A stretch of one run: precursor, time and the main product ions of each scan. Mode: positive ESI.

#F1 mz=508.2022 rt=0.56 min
|MZ|Abund|
|-----|-----|
|120.0808|83.2|
|121.0842|7.0|
|131.0491|3.2|
|149.0600|8.8|
|166.0858|100.0|
|167.0889|10.5|

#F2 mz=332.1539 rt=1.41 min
|MZ|Abund|
|-----|-----|
|105.0339|14.9|
|149.0598|100.0|
|150.0647|17.4|
|158.0990|23.5|
|159.1064|6.0|
|168.0809|9.5|
|169.0844|6.4|
|222.0867|5.9|

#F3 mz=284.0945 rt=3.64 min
|MZ|Abund|
|-----|-----|
|95.0505|8.2|
|106.0646|17.4|
|107.0467|10.5|
|118.0670|9.5|
|120.0811|11.8|
|121.0787|7.0|
|126.0543|8.7|
|130.0647|100.0|
|131.0672|12.5|
|134.0600|7.6|
|136.0776|10.9|
|141.0546|8.7|
|146.0576|10.2|
|159.0912|7.3|
|164.0743|21.0|
|166.1024|7.0|
|174.1003|6.9|
|175.0638|23.7|
|177.0854|8.1|
|182.0812|18.4|
|183.0927|15.7|
|185.1084|13.3|
|188.0688|34.0|
|196.0977|15.9|
|199.0895|7.5|
|206.0825|16.1|
|211.0867|13.4|
|213.1035|7.4|
|223.0860|20.8|
|224.0903|8.8|
|226.0922|10.2|
|239.0822|9.4|
|267.1107|17.7|
|268.1107|12.3|
|282.1292|11.8|
|282.1633|7.7|

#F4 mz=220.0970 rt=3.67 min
|MZ|Abund|
|-----|-----|
|107.0605|4.9|
|117.0573|6.7|
|118.0655|4.1|
|120.0801|3.0|
|121.0764|23.8|
|122.0815|7.2|
|123.0891|4.5|
|131.0672|3.8|
|132.0790|12.3|
|133.0790|4.4|
|144.0785|3.2|
|145.0752|13.9|
|146.0848|7.3|
|147.0916|10.0|
|157.0772|5.9|
|158.0838|19.5|
|159.0901|23.5|
|160.0950|7.3|
|161.1060|6.6|
|163.0748|3.3|
|171.0930|5.0|
|172.1019|4.8|
|173.1068|90.3|
|174.1097|13.7|
|183.0887|4.2|
|189.1067|3.2|
|201.1019|100.0|
|202.1031|15.7|

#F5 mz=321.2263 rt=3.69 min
|MZ|Abund|
|-----|-----|
|96.0838|5.6|
|107.0543|6.4|
|108.0694|5.2|
|114.0701|5.4|
|120.0811|6.4|
|127.0398|6.9|
|132.0845|8.8|
|137.1059|30.1|
|149.0749|6.0|
|151.1217|19.8|
|152.1427|8.5|
|153.0566|5.3|
|161.1098|6.9|
|162.0539|12.6|
|162.1011|7.6|
|163.0901|6.2|
|175.0327|6.3|
|177.0456|6.8|
|193.1691|100.0|
|194.1574|11.4|
|197.1084|6.1|
|202.0987|5.4|
|205.0939|6.0|
|207.1145|9.0|
|208.1463|6.6|
|213.1060|5.4|
|214.0988|5.3|
|217.0976|7.4|
|229.0940|5.2|
|232.0975|6.3|
|275.1383|11.5|
|276.2016|8.5|
|278.1346|7.9|
|304.1677|9.5|
|319.1485|6.2|
|319.1883|9.0|

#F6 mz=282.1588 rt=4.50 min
|MZ|Abund|
|-----|-----|
|130.0645|100.0|
|131.0670|11.9|
|143.0694|4.3|
|144.0779|5.1|
|145.0738|4.3|
|148.0836|6.8|
|150.0527|4.7|
|153.1018|24.5|
|168.0532|5.7|
|169.0650|5.4|
|171.0938|6.7|
|177.1068|4.7|
|179.0589|4.3|
|197.0601|8.4|
|198.0704|4.8|
|214.0627|6.1|
|225.0534|14.0|
|226.1133|5.1|
|229.0852|17.8|
|235.1241|4.3|
|240.1222|5.3|
|241.0971|4.1|
|242.0555|35.6|
|252.0847|4.7|
|252.1207|4.5|
|257.0822|7.3|
|264.1097|4.8|
|265.1319|6.1|
|267.0951|6.7|
|270.0131|5.4|
|270.0503|71.0|
|271.0560|9.5|
|280.1116|10.4|
|280.1783|7.1|
|282.1599|5.1|

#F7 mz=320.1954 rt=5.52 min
|MZ|Abund|
|-----|-----|
|95.0476|4.0|
|112.0374|4.0|
|135.0410|6.6|
|162.1240|4.0|
|179.1170|5.0|
|209.1307|4.2|
|209.1644|29.1|
|210.1645|6.8|
|215.1088|4.7|
|247.1413|3.8|
|247.1789|6.7|
|249.1594|5.8|
|274.1378|21.0|
|275.1528|8.7|
|318.1921|7.0|
|320.1961|100.0|

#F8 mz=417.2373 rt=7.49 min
|MZ|Abund|
|-----|-----|
|81.0703|3.5|
|95.0829|3.7|
|98.9822|7.6|
|109.0967|4.7|
|123.1164|3.3|
|133.0974|3.3|
|135.1152|3.7|
|155.0075|25.8|
|245.2242|5.1|
|263.2367|7.8|
|414.3503|3.3|
|415.2983|100.0|

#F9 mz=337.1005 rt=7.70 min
|MZ|Abund|
|-----|-----|
|124.0470|17.7|
|126.0647|34.6|
|139.0731|61.5|
|266.2844|38.4|
|267.2799|19.6|
|268.2970|100.0|
|269.3000|10.8|
|294.2910|10.7|
|308.2997|19.6|
|310.3126|9.7|
|321.2024|12.3|
|337.0999|19.5|

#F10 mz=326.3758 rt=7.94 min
|MZ|Abund|
|-----|-----|
|186.2179|16.9|
|326.3745|100.0|

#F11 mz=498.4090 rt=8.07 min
|MZ|Abund|
|-----|-----|
|85.0282|25.3|
|86.0333|2.0|
|144.0991|9.6|
|145.0473|9.4|
|157.0477|2.0|
|184.0725|5.0|
|337.2618|1.9|
|361.2664|2.0|
|496.3604|1.8|
|496.4147|1.7|
|498.4088|100.0|

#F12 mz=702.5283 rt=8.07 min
|MZ|Abund|
|-----|-----|
|89.0591|18.5|
|131.0699|3.1|
|133.0844|50.3|
|134.0864|3.5|
|177.1099|28.2|
|184.0381|5.5|
|184.0703|100.0|
|185.0769|6.0|
|221.1348|5.2|
|459.2757|3.4|
|503.3009|24.6|
|504.3015|3.7|
|702.5330|11.6|

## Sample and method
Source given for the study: food metagenome
Instrument: maXis
Setting: solid material, frozen
Material: Beef_shortribs_cooked_NS_as_to_fat_eaten
Method: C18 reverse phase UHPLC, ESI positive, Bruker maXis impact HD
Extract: ethanol-water (19:1)
Data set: GFOP - Food - Beverage - Data set 1
